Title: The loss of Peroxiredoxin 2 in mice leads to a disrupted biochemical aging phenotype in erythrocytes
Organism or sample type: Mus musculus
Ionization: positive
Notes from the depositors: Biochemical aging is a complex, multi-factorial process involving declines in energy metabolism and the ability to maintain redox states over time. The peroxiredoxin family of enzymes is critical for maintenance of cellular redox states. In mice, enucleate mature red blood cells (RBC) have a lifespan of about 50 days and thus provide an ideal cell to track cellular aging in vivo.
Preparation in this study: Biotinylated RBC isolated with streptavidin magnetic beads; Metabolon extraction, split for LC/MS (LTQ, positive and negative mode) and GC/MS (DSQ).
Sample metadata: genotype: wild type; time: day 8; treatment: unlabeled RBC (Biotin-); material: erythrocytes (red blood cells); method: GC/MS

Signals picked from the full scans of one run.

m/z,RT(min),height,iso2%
188.2,5.37,2.0e5,-
144.0,5.38,1.4e5,-
145.2,5.38,9.1e4,-
202.2,5.38,7.1e4,-
144.2,5.38,2.0e5,-
282.1,5.39,6.1e4,-
211.1,5.40,7.7e4,-
241.2,5.40,2.6e5,11
132.8,5.40,7.8e4,-
117.1,5.41,6.8e4,-
159.3,5.42,1.0e5,-
116.2,5.42,1.9e5,-
220.5,5.42,1.9e5,-
231.8,5.42,1.4e5,-
250.2,5.42,1.3e5,-
158.1,5.42,1.1e5,-
130.3,5.42,1.0e5,-
102.2,5.42,9.4e4,-
245.1,5.42,8.3e4,-
145.6,5.42,7.9e4,-
57.1,5.42,7.7e4,-
168.1,5.43,2.3e5,-
133.1,5.43,2.2e5,-
191.1,5.43,2.2e5,-
205.2,5.43,2.2e5,-
219.9,5.43,1.8e5,-
209.1,5.43,1.8e5,-
226.2,5.43,1.8e5,-
252.1,5.43,1.7e5,-
247.3,5.43,1.6e5,-
131.1,5.43,1.6e5,-
193.0,5.43,1.5e5,-
59.1,5.43,1.5e5,-
76.0,5.43,1.2e5,-
130.0,5.43,1.2e5,-
340.2,5.43,1.2e5,-
58.0,5.43,1.2e5,-
189.1,5.43,1.1e5,-
206.2,5.43,1.0e5,-
149.1,5.43,1.0e5,-
